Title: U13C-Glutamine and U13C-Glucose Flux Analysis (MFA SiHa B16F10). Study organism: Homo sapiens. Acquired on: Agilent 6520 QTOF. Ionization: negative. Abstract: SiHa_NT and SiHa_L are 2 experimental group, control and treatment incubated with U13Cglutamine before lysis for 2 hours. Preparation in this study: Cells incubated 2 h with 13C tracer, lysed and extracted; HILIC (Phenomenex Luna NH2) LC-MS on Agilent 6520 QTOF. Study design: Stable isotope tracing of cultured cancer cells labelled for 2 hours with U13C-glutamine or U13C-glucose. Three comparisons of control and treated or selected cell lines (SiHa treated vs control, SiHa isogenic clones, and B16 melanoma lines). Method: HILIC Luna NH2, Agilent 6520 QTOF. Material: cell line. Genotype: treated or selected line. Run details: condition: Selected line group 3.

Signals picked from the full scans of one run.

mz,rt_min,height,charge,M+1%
518.849,24.45,9.1e3,-,-
413.858,24.56,3.8e3,-,-
415.874,24.58,3.9e3,-,-
500.839,24.60,4.9e3,-,-
194.906,25.09,1.2e4,-,-
270.882,25.14,5.0e3,-,-
413.854,25.23,3.8e3,-,-
413.862,25.28,3.8e3,-,-
194.911,25.49,1.2e4,-,-
194.906,25.69,1.2e4,-,-
517.851,25.73,4.6e3,-,-
194.936,25.84,7.6e3,-,-
194.910,25.93,1.2e4,-,-
579.815,25.98,4.0e3,-,-
412.824,25.99,1.1e4,-,-
458.830,26.01,4.0e3,-,-
534.809,26.04,1.6e4,-,-
536.807,26.06,5.6e3,-,-
119.036,26.08,3.6e4,1,11
1040.036,26.08,1.1e4,1,30
119.036,26.16,3.7e4,1,7
805.985,26.16,2.1e4,1,18
1040.039,26.16,1.3e4,1,28
578.816,26.18,8.8e3,-,-
535.808,26.18,7.2e3,-,-
194.912,26.21,1.2e4,-,-
577.819,26.21,4.3e3,-,-
194.907,26.23,1.2e4,-,-
475.842,26.24,1.4e4,-,-
395.868,26.29,1.3e4,-,-
338.897,26.31,1.3e4,-,-
552.818,26.31,5.3e3,-,-
457.832,26.33,5.1e3,-,-
533.812,26.34,4.0e3,-,-
980.018,26.36,4.7e5,1,21
119.036,26.36,8.0e4,1,7
805.985,26.36,4.8e4,1,17
1040.039,26.36,4.2e4,1,28
966.001,26.36,1.7e4,1,38
955.973,26.36,1.3e4,1,19
982.999,26.36,9.1e3,-,-
705.991,26.36,6.4e3,-,-
880.023,26.36,5.7e3,-,-
1001.920,26.36,5.1e3,1,21
999.922,26.36,5.0e3,-,-
996.009,26.36,4.8e3,-,-
656.792,26.38,3.9e3,1,53
594.776,26.43,4.2e3,-,-
397.865,26.48,1.6e4,-,-
456.832,26.48,1.3e4,-,-
398.863,26.49,1.2e4,-,-
318.888,26.51,4.9e3,-,-
415.874,26.51,4.1e3,-,-
337.898,26.56,1.8e4,-,-
473.845,26.56,9.3e3,-,-
413.860,26.56,4.3e3,-,-
474.842,26.58,3.8e4,-,-
476.840,26.58,1.1e4,-,-
194.907,26.59,1.2e4,-,-
194.935,26.59,7.3e3,-,-
1040.039,26.63,2.1e4,1,29
414.874,26.63,1.4e4,-,-
396.865,26.64,5.3e4,-,-
257.925,26.64,4.0e3,-,-
440.872,26.66,7.5e3,-,-
336.898,26.68,7.4e4,-,-
335.902,26.68,1.8e4,-,-
980.019,26.71,7.1e5,1,22
1040.041,26.71,1.3e5,1,26
119.036,26.71,1.3e5,1,7
805.986,26.71,9.2e4,1,18
966.001,26.71,5.6e4,1,32
955.973,26.71,4.9e4,1,19
982.997,26.71,2.1e4,-,-
999.923,26.71,1.4e4,-,-
1001.920,26.71,1.3e4,-,-
705.993,26.71,1.2e4,-,-
1176.236,26.71,9.8e3,-,-
691.975,26.71,8.1e3,-,-
261.061,26.71,7.4e3,-,-
996.011,26.71,6.2e3,-,-
1030.013,26.71,4.2e3,-,-
258.921,26.74,1.4e4,-,-
430.834,26.74,6.1e3,1,38
490.801,26.76,4.2e3,-,-
174.956,26.79,1.3e4,-,-
156.946,26.81,8.4e3,1,11
311.902,26.81,4.3e3,-,-
154.947,26.83,9.8e4,-,-
173.958,26.83,1.7e4,-,-
194.911,26.83,1.3e4,-,-
155.947,26.83,1.1e4,-,-
293.891,26.83,9.7e3,-,-
263.006,26.83,8.2e3,-,-
234.922,26.83,6.4e3,-,-
172.958,26.84,1.4e5,-,-
352.858,26.84,1.2e4,1,28
274.881,26.84,8.6e3,-,-
233.924,26.84,7.2e3,-,-
312.898,26.84,3.8e3,-,-
292.891,26.86,4.5e4,-,-
232.925,26.88,4.6e4,-,-
310.902,26.88,1.9e4,-,-
294.889,26.88,8.3e3,-,-
214.914,26.88,3.9e3,-,-
136.937,26.89,2.5e4,-,-
370.868,26.89,1.5e4,1,26
236.177,27.21,3.9e3,-,-
235.182,27.24,1.5e4,-,-
433.294,27.24,4.3e3,-,-
271.101,27.28,5.1e4,1,20
289.058,27.28,2.0e4,1,21
211.080,27.29,4.8e4,1,17
59.016,27.29,3.0e4,1,3
93.036,27.29,2.5e4,1,7
514.673,27.34,4.6e3,2,43
227.202,27.39,7.6e3,1,20
194.936,27.39,4.0e3,-,-
265.149,27.43,8.6e4,1,14
255.233,27.43,4.4e3,1,21
439.114,27.44,4.9e3,1,30
285.099,27.46,3.3e4,1,22
345.116,27.49,8.0e3,1,28
283.264,27.63,4.3e3,1,23
519.110,27.71,5.5e3,1,42
543.100,27.74,8.2e3,-,-
359.118,27.78,6.3e3,1,40
465.171,27.81,3.7e4,1,34
441.132,27.83,4.3e4,1,32
405.156,27.84,1.9e5,1,32
248.974,28.09,4.2e3,-,-
479.175,28.19,9.1e3,1,40
816.575,28.36,4.2e3,-,-
391.289,28.63,2.6e4,-,-
332.270,28.63,7.2e3,-,-
392.291,28.69,7.4e3,-,-
409.245,28.69,4.5e3,-,-
331.267,28.71,2.8e4,-,-
636.210,28.76,7.3e3,-,-
599.231,28.78,2.2e4,1,48
635.208,28.81,1.5e4,-,-
637.207,28.81,9.2e3,1,41
864.560,29.21,3.9e3,1,51
861.550,29.23,5.7e3,1,53
885.549,29.36,6.1e3,-,-
768.554,29.39,7.6e3,1,53
329.288,29.51,8.3e3,-,-
773.534,29.51,5.5e3,-,-
389.309,29.68,1.9e4,1,31
829.284,30.23,3.8e3,1,69
746.559,30.44,5.0e3,1,33
417.073,30.46,7.7e3,1,25
744.554,30.54,3.2e4,1,46
847.625,31.78,6.3e3,-,-
849.608,31.84,6.7e3,1,38
846.622,31.89,1.2e4,-,-
848.606,31.96,1.4e4,-,-
729.561,32.93,4.2e3,-,-
728.557,33.04,9.1e3,-,-
417.071,33.41,9.3e3,-,-
